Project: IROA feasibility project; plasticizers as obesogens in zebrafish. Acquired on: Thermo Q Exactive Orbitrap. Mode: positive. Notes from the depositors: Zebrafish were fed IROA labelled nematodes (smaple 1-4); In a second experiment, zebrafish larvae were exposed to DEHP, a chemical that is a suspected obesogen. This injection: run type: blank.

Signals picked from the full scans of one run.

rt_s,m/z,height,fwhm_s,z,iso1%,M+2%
966,126.103,1.7e4,4,-,-,-
966,389.267,7.8e4,3,1,31,-
966,102.535,1.9e4,3,-,-,-
966,332.278,7.5e4,6,-,-,-
966,213.185,1.8e4,10,-,-,-
967,83.081,2.9e4,9,-,-,-
967,798.329,1.8e4,65,-,-,-
967,111.522,2.9e4,5,-,-,-
968,197.153,1.7e4,30,-,-,-
968,422.291,5.7e4,3,-,-,-
968,83.041,2.9e4,3,-,-,-
968,90.507,2.7e4,5,-,-,-
968,811.661,1.9e4,13,-,-,-
968,101.045,1.7e4,3,-,-,-
968,364.343,1.9e4,3,-,-,-
969,405.262,2.0e4,5,-,-,-
969,427.243,4.8e4,3,1,32,-
969,371.318,2.9e4,51,-,-,-
969,372.099,1.8e4,5,-,-,-
970,453.242,7.6e4,102,-,-,-
970,410.229,2.0e4,19,-,-,-
970,282.279,1.2e5,3,1,21,-
970,998.293,2.1e4,40,-,-,-
970,811.672,1.6e4,2,-,-,-
971,111.522,3.0e4,6,-,-,-
972,434.466,3.9e4,15,-,-,-
972,85.076,1.1e5,1,-,-,-
972,88.076,1.1e5,2,-,-,-
972,123.080,2.0e4,5,-,-,-
972,811.661,2.0e4,2,-,-,-
973,90.507,2.8e4,2,-,-,-
973,102.535,2.4e4,5,-,-,-
974,433.989,3.6e4,3,-,-,-
974,71.085,1.8e4,2,-,-,-
974,281.247,3.3e4,4,1,20,-
974,352.339,3.0e4,40,-,-,-
974,111.519,2.0e4,5,-,-,-
974,795.608,1.9e4,22,-,-,-
974,786.587,1.9e4,43,1,29,-
974,811.672,1.9e4,4,-,-,-
975,126.103,3.0e4,2,-,-,-
975,90.507,2.6e4,5,-,-,-
976,85.101,2.1e4,12,-,-,-
976,71.085,2.0e4,3,-,-,-
976,197.226,1.8e4,3,-,-,-
976,700.593,1.8e4,6,-,-,-
976,85.076,8.3e4,1,-,-,-
976,702.216,4.0e4,6,1,70,47
976,81.520,3.6e4,7,-,-,-
976,238.252,2.7e4,3,-,-,-
976,101.097,1.8e4,15,-,-,-
976,102.535,1.7e4,2,-,-,-
977,111.522,3.0e4,7,-,-,-
977,811.661,2.0e4,4,-,-,-
978,433.993,3.7e4,3,-,-,-
978,102.535,2.1e4,2,-,-,-
981,90.507,3.0e4,4,-,-,-
981,463.361,6.6e4,22,-,-,-
981,85.076,1.1e5,1,-,-,-
982,446.339,5.2e4,20,-,-,-
982,811.672,2.4e4,4,-,-,-
982,126.103,1.6e4,4,-,-,-
984,464.361,2.1e4,16,-,-,-
984,102.535,1.7e4,3,-,-,-
984,760.572,1.7e4,4,-,-,-
984,97.076,6.7e4,13,-,-,-
984,282.279,2.9e4,7,-,-,-
984,81.520,2.7e4,2,-,-,-
985,102.535,1.9e4,2,-,-,-
985,483.290,1.7e4,15,-,-,-
985,427.243,3.1e4,5,1,37,-
985,85.076,1.3e5,1,-,-,-
985,88.076,1.2e5,13,-,-,-
985,81.520,3.2e4,2,-,-,-
985,90.507,2.7e4,3,-,-,-
986,111.522,3.0e4,8,-,-,-
986,422.291,3.7e4,5,-,-,-
986,83.081,2.5e4,10,-,-,-
986,101.045,1.9e4,25,-,-,-
986,101.099,1.7e4,9,-,-,-
986,405.262,4.3e4,5,1,27,-
986,83.056,2.0e4,4,-,-,-
986,71.085,1.7e4,15,-,-,-
986,88.076,1.2e5,3,-,-,-
986,700.600,1.7e4,9,-,-,-
987,90.507,2.8e4,3,-,-,-
987,433.995,3.9e4,8,-,-,-
987,83.041,3.0e4,5,-,-,-
989,85.076,1.3e5,1,-,-,-
989,179.070,5.5e4,3,-,-,-
989,434.465,3.7e4,8,-,-,-
989,108.518,2.3e4,17,-,-,-
989,811.661,2.5e4,8,-,-,-
989,394.203,2.1e4,3,-,-,-
989,102.535,1.9e4,3,-,-,-
990,291.195,2.8e4,3,-,-,-
991,90.507,2.8e4,5,-,-,-
992,102.535,2.1e4,2,-,-,-
993,71.085,1.8e4,1,-,-,-
993,295.226,2.0e4,34,-,-,-
993,102.535,1.9e4,1,-,-,-
994,433.991,3.7e4,5,-,-,-
995,111.522,3.0e4,8,-,-,-
996,434.477,3.3e4,3,1,24,-
996,101.099,1.8e4,6,-,-,-
996,90.526,8.7e4,25,-,-,-
996,102.535,2.6e4,5,-,-,-
996,83.041,2.7e4,2,-,-,-
996,101.046,1.8e4,5,-,-,-
997,83.040,3.1e4,42,-,-,-
997,436.340,5.3e4,7,1,32,-
997,632.562,1.8e4,6,-,-,-
998,190.050,3.0e4,6,-,-,-
998,90.507,2.4e4,2,-,-,-
998,102.068,2.3e4,27,-,-,-
998,121.028,2.3e4,5,-,-,-
998,113.132,4.4e4,6,-,-,-
998,406.336,4.1e4,41,-,-,-
998,81.520,3.6e4,12,-,-,-
998,167.033,8.5e4,6,1,9,-
998,422.327,6.9e4,6,1,27,-
998,449.337,3.5e4,6,1,25,-
998,71.086,6.8e4,7,-,-,-
998,433.992,2.8e4,3,-,-,-
998,803.544,2.5e4,5,1,68,-
999,406.839,2.2e4,38,-,-,-
999,90.526,1.0e5,8,-,-,-
999,335.221,2.9e4,4,-,-,-
999,429.240,4.7e4,6,1,32,-
999,102.535,2.7e4,3,-,-,-
1000,90.507,2.2e4,2,-,-,-
1000,111.522,2.5e4,12,-,-,-
1001,632.186,5.0e4,3,-,-,-
1001,171.099,3.1e4,69,-,-,-
1001,224.063,2.8e4,3,-,-,-
1001,355.068,2.3e4,4,-,-,-
1002,445.120,1.0e5,4,1,45,27
1002,593.159,3.7e4,3,-,-,-
1002,649.126,3.6e4,1,1,54,40
1002,594.154,2.1e4,3,-,-,-
1002,595.159,1.7e4,3,-,-,-
1002,642.210,3.2e4,3,1,62,49
1002,179.070,2.9e4,3,-,-,-
1002,102.535,2.5e4,3,-,-,-
1002,83.056,2.4e4,4,-,-,-
1002,291.195,2.1e4,3,-,-,-
1003,419.314,2.0e4,27,-,-,-
1003,115.573,2.5e4,21,-,-,-
1004,81.520,4.5e4,6,-,-,-
1004,402.357,4.1e4,5,1,30,-
1004,397.332,3.6e4,48,-,-,-
1004,101.043,3.0e4,19,-,-,-
1004,102.535,2.8e4,1,-,-,-
1004,704.568,2.0e4,5,-,-,-
1004,998.286,1.9e4,11,-,-,-
1004,722.577,1.8e4,8,-,-,-
1005,433.990,1.9e4,9,-,-,-
1005,760.572,1.6e4,31,-,-,-
1005,83.081,2.4e4,9,-,-,-
1005,81.520,5.3e4,2,-,-,-
1005,811.661,3.4e4,14,-,-,-
1005,255.232,1.8e4,3,-,-,-
1006,185.115,2.7e4,65,-,-,-
1006,83.056,2.1e4,1,-,-,-
1007,81.521,5.1e4,2,-,-,-
1007,90.526,1.0e5,5,-,-,-
1007,811.672,3.6e4,1,-,-,-
1007,431.318,1.8e4,7,-,-,-
1008,788.611,3.7e4,43,-,-,-
1008,742.574,2.4e4,29,-,-,-
1008,758.219,3.6e4,25,-,-,-
1008,768.592,4.6e4,102,-,-,-
1008,776.228,3.7e4,7,-,-,-
1008,760.223,2.1e4,37,1,60,-
1009,705.583,4.0e4,18,-,-,-
1009,700.595,2.4e4,21,-,-,-
1010,102.128,2.9e4,24,-,-,-
1010,228.195,2.8e4,12,-,-,-
1010,786.587,2.2e4,10,-,-,-
1010,335.221,2.0e4,3,-,-,-
1010,80.948,1.3e5,113,-,-,-
1010,370.354,1.1e5,31,1,17,-
1010,207.123,3.3e4,60,-,-,-
1010,226.180,2.5e4,3,-,-,-
1010,217.105,1.7e4,23,-,-,-
1010,777.234,3.2e4,8,1,68,38
1010,352.897,2.0e4,21,-,-,-
1010,172.152,3.5e4,71,-,-,-
1010,999.285,2.6e4,17,-,-,-
1010,759.221,2.3e4,34,-,-,-
1010,415.211,2.1e4,21,-,-,-
1011,104.070,2.2e4,61,-,-,-
1011,158.964,4.9e4,42,-,-,-
1011,89.506,2.0e4,19,-,-,-
1011,167.100,8.1e4,127,-,-,-
1011,81.520,5.1e4,4,-,-,-
1011,167.012,4.5e4,24,-,-,-
1011,998.296,2.3e4,9,-,-,-
1011,852.251,1.7e4,6,-,-,-
1012,94.065,9.2e4,28,-,-,-
1012,82.945,4.8e4,61,-,-,-
1012,198.861,3.7e4,25,-,-,-
1012,94.045,2.3e4,23,-,-,-
1012,789.619,2.2e4,23,-,-,-
1012,397.833,2.1e4,23,-,-,-
1012,103.075,1.7e4,24,-,-,-
1012,109.022,1.7e4,21,-,-,-
1012,704.570,1.7e4,2,-,-,-
1012,122.924,1.9e4,22,-,-,-
1012,90.526,1.1e5,6,-,-,-
1012,225.135,4.8e4,41,-,-,-
1012,196.864,3.8e4,24,-,-,-
1013,206.893,4.1e4,24,-,-,-
1013,437.193,1.9e4,19,-,-,-
1013,150.127,3.0e4,20,-,-,-
1013,72.081,6.4e4,17,-,-,-
1013,122.096,4.3e4,17,-,-,-
1013,144.113,2.9e4,26,-,-,-
1013,698.603,2.3e4,20,-,-,-
1014,137.107,3.4e4,12,-,-,-
1014,120.081,1.7e4,18,-,-,-
1014,123.092,1.3e5,26,-,-,-
1014,74.096,6.4e4,102,-,-,-
1014,142.098,3.3e4,26,-,-,-
1014,759.636,1.8e4,23,1,51,-
1014,248.169,1.3e5,89,-,-,-
1014,226.951,1.3e5,28,-,-,-
1014,216.922,1.3e5,27,-,-,-
1014,141.102,5.4e4,27,-,-,-
1014,703.560,4.2e4,17,-,-,-
1014,139.097,4.0e4,17,-,-,-
1014,160.087,3.2e4,20,-,-,-
1014,208.890,2.8e4,25,-,-,-
1014,247.117,2.5e4,18,-,-,-
1014,135.091,2.3e4,11,-,-,-
1014,195.122,2.2e4,26,-,-,-
1014,152.118,1.6e4,11,-,-,-
1015,87.055,7.7e4,65,-,-,-
1015,811.661,4.1e4,13,1,65,-
1015,102.068,3.6e4,22,-,-,-
1015,103.955,2.2e4,26,-,-,-
1015,101.064,2.1e4,1,-,-,-
1015,104.030,1.6e4,2,-,-,-
1015,117.102,1.6e4,24,-,-,-
1016,166.116,2.4e4,43,-,-,-
1016,230.140,8.1e4,41,-,-,-
1016,144.085,2.5e4,28,-,-,-
1016,704.562,2.2e4,18,-,-,-
1016,998.294,2.1e4,1,-,-,-
1016,213.160,1.8e4,72,-,-,-
1016,702.212,2.9e4,5,1,66,48
1016,811.595,2.3e4,27,-,-,-
1016,836.604,1.9e4,13,-,-,-
1016,100.112,3.5e4,36,-,-,-
1016,141.071,3.2e4,22,-,-,-
1016,772.580,1.8e4,17,-,-,-
1017,330.204,8.5e4,49,-,-,-
1017,145.985,2.5e4,23,-,-,-
1017,835.604,5.3e4,17,-,-,-
1017,206.140,5.3e4,23,-,-,-
1017,130.061,4.7e4,67,-,-,-
1017,289.177,4.4e4,29,-,-,-
1017,721.573,4.1e4,20,-,-,-
1017,223.884,2.2e4,28,-,-,-
1017,176.139,1.9e4,18,-,-,-
1018,699.593,5.8e4,24,-,-,-
1018,158.096,1.9e4,22,-,-,-
1018,294.938,1.8e4,16,-,-,-
1018,107.967,1.1e5,116,-,-,-
1018,331.206,2.4e4,21,-,-,-
1018,110.522,2.1e4,13,-,-,-
1018,295.226,2.4e4,22,-,-,-
1018,102.535,3.7e4,15,-,-,-
1018,101.097,3.4e4,19,-,-,-
1018,102.066,2.7e4,7,-,-,-
1018,111.541,2.6e4,25,-,-,-
1018,182.985,2.2e4,21,-,-,-
1019,111.066,1.3e5,22,-,-,-
1019,71.060,7.8e4,72,-,-,-
1019,177.113,5.9e4,56,-,-,-
1019,353.218,5.4e4,24,1,27,-
1019,133.076,5.3e4,17,-,-,-
1019,84.081,4.0e4,230,-,-,-
1019,218.919,4.0e4,25,-,-,-
1019,147.053,2.5e4,18,-,-,-
1019,167.118,1.9e4,28,-,-,-
1019,172.086,1.7e4,11,-,-,-
1019,108.081,8.9e4,19,1,9,-
1019,397.237,2.0e4,7,-,-,-
1019,356.279,1.9e4,2,-,-,-
1019,99.092,1.7e4,21,-,-,-
1020,80.948,1.2e5,2,-,-,-
1020,147.091,2.8e4,17,-,-,-
1020,850.252,2.7e4,11,1,80,-
1020,103.061,1.7e4,25,-,-,-
1020,122.547,1.2e5,18,-,-,-
1020,100.076,3.6e4,32,-,-,-
1020,249.184,3.0e4,2,-,-,-
1020,145.076,2.3e4,16,-,-,-
1020,86.096,1.8e4,15,-,-,-
1020,156.600,1.7e4,6,-,-,-
1020,81.521,5.6e4,2,-,-,-
1020,115.086,4.4e4,27,-,-,-
1020,101.044,3.2e4,16,-,-,-
1020,139.086,2.2e4,18,-,-,-
1021,106.040,1.3e5,5,-,-,-
1021,114.068,1.3e5,2,-,-,-
1021,97.052,1.2e5,4,-,-,-
1021,127.086,9.1e4,2,-,-,-
1021,150.090,8.8e4,2,-,-,-
1021,188.092,8.4e4,2,-,-,-
1021,76.039,5.8e4,2,-,-,-
1021,164.082,5.3e4,4,-,-,-
1021,119.048,3.9e4,1,-,-,-
1021,86.060,3.7e4,2,-,-,-
1021,75.055,3.6e4,2,-,-,-
1021,82.042,1.1e5,1,-,-,-
1021,150.102,9.8e4,3,-,-,-
1021,82.065,3.4e4,1,-,-,-
1021,186.076,3.3e4,2,-,-,-
1021,162.102,3.0e4,12,-,-,-
1021,193.108,2.9e4,1,-,-,-
1021,206.105,1.7e4,1,-,-,-
1021,112.087,8.4e4,3,-,-,-
1021,141.079,7.3e4,2,-,-,-
1021,214.109,6.1e4,4,-,-,-
1021,129.066,5.1e4,24,-,-,-
1022,116.037,4.9e4,2,-,-,-
1022,127.082,3.7e4,5,-,-,-
1022,137.071,3.0e4,1,-,-,-
1022,139.061,3.0e4,3,-,-,-
1022,212.092,3.0e4,3,-,-,-
1022,84.068,3.0e4,2,-,-,-
1022,205.108,2.9e4,1,-,-,-
1022,119.060,1.1e5,21,-,-,-
1022,187.097,6.6e4,4,-,-,-
1022,72.068,6.1e4,3,-,-,-
1022,190.085,4.4e4,2,-,-,-
1022,119.081,2.9e4,3,-,-,-
1022,185.082,2.6e4,6,-,-,-
1022,144.055,2.2e4,19,-,-,-
1022,94.040,6.6e4,4,-,-,-
1022,193.103,4.2e4,1,-,-,-
1022,171.066,3.3e4,3,-,-,-
1022,164.094,3.1e4,7,-,-,-
1022,112.050,1.1e5,5,-,-,-
1022,97.063,1.1e5,2,-,-,-
1022,100.052,1.0e5,5,-,-,-
1022,146.071,1.1e5,5,-,-,-
1022,156.076,3.9e4,1,-,-,-
1023,183.063,6.3e4,4,-,-,-
1023,85.076,5.9e4,4,-,-,-
1023,154.061,4.0e4,2,-,-,-
1023,127.050,3.3e4,7,-,-,-
1023,141.066,7.5e4,5,-,-,-
1023,137.094,7.5e4,8,-,-,-
1023,194.116,1.0e5,3,-,-,-
1023,133.055,8.4e4,2,-,-,-
1023,83.041,4.9e4,2,-,-,-
1023,90.055,4.3e4,2,-,-,-
1023,117.032,3.8e4,7,-,-,-
1023,91.042,3.4e4,3,-,-,-
1023,131.060,3.2e4,2,-,-,-
1023,154.086,2.2e4,2,-,-,-
1023,186.090,1.8e4,4,-,-,-
1024,120.068,1.2e5,4,-,-,-
1024,137.058,6.5e4,3,-,-,-
1024,122.084,6.4e4,5,-,-,-
1024,187.126,6.0e4,5,-,-,-
1024,181.099,5.5e4,1,-,-,-
1024,152.077,4.1e4,4,-,-,-
1024,176.045,3.2e4,2,-,-,-
1024,225.098,9.7e4,5,-,-,-
1024,127.063,4.9e4,2,-,-,-
1024,216.121,4.8e4,2,-,-,-
1024,138.085,3.7e4,4,-,-,-
1025,176.167,4.3e4,2,-,-,-
1025,135.119,4.3e4,1,-,-,-
1025,161.135,3.5e4,1,-,-,-
1025,158.059,3.4e4,4,-,-,-
1025,230.135,7.2e4,3,-,-,-
1025,140.088,2.1e4,2,-,-,-
1025,149.035,1.2e5,1,-,-,-
1025,125.034,1.0e5,6,-,-,-
1025,248.113,8.8e4,5,-,-,-
1025,174.030,7.3e4,1,-,-,-
1025,83.036,2.4e4,1,-,-,-
1025,85.052,7.9e4,5,-,-,-
1025,244.138,7.8e4,4,-,-,-
1025,93.034,4.5e4,1,-,-,-
1025,176.044,3.6e4,2,-,-,-
1026,221.122,5.1e4,2,-,-,-
1026,176.169,4.2e4,1,-,-,-
1026,83.080,1.8e4,5,-,-,-
1026,166.108,1.1e5,8,-,-,-
1026,161.138,6.4e4,1,-,-,-
1026,135.122,5.8e4,1,-,-,-
1026,174.153,4.9e4,1,-,-,-
1026,151.082,2.7e4,2,-,-,-
1026,99.044,5.2e4,2,-,-,-
